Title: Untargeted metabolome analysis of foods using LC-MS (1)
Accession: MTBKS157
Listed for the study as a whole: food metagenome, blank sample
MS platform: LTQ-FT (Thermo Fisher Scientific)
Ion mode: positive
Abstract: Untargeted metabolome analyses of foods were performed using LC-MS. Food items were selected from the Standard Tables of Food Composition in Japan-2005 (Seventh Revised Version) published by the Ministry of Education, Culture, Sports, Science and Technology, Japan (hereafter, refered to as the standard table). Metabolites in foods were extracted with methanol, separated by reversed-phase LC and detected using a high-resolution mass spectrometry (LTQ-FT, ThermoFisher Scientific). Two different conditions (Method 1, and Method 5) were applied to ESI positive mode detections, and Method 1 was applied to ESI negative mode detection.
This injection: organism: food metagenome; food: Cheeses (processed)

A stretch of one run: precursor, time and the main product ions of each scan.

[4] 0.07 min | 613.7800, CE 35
494.0919; 100

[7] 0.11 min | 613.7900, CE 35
228.7933; 100 / 570.7328; 41

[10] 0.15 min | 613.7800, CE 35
290.6700; 100 / 285.1136; 31

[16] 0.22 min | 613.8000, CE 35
174.1033; 100 / 532.3553; 21 / 228.8204; 20

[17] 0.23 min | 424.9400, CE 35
403.6414; 100

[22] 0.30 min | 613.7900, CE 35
596.9239; 100

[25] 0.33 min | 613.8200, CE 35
482.1100; 100 / 450.8262; 28

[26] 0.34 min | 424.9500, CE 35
422.1967; 100

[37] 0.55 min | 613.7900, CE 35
218.7185; 100 / 278.3709; 95 / 376.9810; 93

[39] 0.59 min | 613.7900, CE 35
490.2723; 100

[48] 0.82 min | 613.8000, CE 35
383.2364; 100 / 333.1813; 66

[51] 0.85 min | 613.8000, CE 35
391.7125; 100

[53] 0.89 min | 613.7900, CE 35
517.3684; 100

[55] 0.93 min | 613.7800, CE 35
545.5910; 100

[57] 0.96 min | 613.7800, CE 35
239.2123; 100 / 541.6555; 26

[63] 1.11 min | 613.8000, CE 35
192.0306; 100

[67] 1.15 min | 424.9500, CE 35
119.7660; 100

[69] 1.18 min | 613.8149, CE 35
283.3038; 100

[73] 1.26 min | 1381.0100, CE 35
881.5372; 100

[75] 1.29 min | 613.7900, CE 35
520.3418; 100

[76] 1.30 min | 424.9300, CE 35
349.2859; 100

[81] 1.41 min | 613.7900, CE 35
329.1567; 100 / 544.1841; 63

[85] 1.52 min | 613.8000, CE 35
172.7364; 100

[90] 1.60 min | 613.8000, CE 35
342.1325; 100

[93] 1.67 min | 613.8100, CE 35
347.5030; 100 / 405.1890; 35

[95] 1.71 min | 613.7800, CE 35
479.9571; 100

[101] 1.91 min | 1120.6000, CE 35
438.3597; 100

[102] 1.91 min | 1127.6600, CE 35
495.0516; 100 / 904.4954; 80

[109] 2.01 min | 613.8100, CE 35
366.1172; 100

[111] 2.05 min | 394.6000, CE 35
181.7146; 100 / 266.0239; 97

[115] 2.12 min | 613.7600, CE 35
462.3091; 100 / 493.9847; 72 / 575.0565; 34

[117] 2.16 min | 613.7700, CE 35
178.2383; 100 / 288.2047; 27

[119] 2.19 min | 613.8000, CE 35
449.1448; 100

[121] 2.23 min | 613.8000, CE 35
434.5189; 100

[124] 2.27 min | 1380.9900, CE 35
988.5210; 100 / 1173.8763; 63 / 1296.4680; 57

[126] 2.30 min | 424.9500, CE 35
404.1617; 100 / 389.7388; 50

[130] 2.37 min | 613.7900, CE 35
456.2469; 100 / 364.9716; 83 / 409.8154; 44

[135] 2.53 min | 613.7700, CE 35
581.7266; 100

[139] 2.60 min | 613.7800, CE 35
204.4785; 100

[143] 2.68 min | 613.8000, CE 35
301.7345; 100

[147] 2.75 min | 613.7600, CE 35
298.2272; 100 / 221.7060; 29

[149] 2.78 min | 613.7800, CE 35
484.9254; 100 / 446.5150; 29

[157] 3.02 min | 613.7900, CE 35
308.7727; 100

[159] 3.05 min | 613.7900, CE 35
428.2814; 100

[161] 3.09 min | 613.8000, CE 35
269.7973; 100

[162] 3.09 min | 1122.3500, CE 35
1115.3323; 100 / 1081.3571; 46

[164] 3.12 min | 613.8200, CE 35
346.9309; 100 / 218.3689; 82 / 158.1454; 66

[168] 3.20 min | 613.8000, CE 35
576.3760; 100

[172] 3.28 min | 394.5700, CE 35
273.5665; 100

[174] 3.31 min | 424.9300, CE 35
382.7935; 100 / 194.8546; 38

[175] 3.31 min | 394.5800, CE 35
183.7453; 100 / 113.2122; 91

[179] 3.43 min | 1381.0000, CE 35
738.4512; 100 / 649.5262; 75

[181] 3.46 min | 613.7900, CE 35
405.5858; 100

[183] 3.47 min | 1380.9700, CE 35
583.3630; 100 / 715.7170; 51

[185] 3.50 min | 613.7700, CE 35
449.5607; 100 / 373.6105; 63

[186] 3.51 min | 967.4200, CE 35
533.3942; 100 / 446.9680; 70

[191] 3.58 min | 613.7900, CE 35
233.2327; 100

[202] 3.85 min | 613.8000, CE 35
541.3188; 100

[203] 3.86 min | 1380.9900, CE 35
780.6039; 100

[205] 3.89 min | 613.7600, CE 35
333.6058; 100

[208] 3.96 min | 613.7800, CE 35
505.5242; 100

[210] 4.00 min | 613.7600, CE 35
561.0847; 100 / 538.5682; 54

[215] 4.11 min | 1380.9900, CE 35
1097.8223; 100 / 527.7458; 78 / 409.0615; 32 / 993.0139; 15

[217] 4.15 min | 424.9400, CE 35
147.4501; 100

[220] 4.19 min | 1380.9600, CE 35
668.0978; 100

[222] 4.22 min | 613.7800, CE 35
556.0246; 100

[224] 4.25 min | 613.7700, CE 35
348.9260; 100 / 429.0735; 77

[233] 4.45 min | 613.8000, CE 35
277.8500; 100

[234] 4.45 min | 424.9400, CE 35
327.3625; 100

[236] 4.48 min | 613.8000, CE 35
564.9750; 100 / 539.4855; 91

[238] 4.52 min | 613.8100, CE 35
283.9144; 100

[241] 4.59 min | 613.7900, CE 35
212.0020; 100 / 461.2543; 67

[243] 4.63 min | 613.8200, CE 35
488.3940; 100

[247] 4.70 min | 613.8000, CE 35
501.2224; 100 / 239.5602; 93 / 364.8535; 40
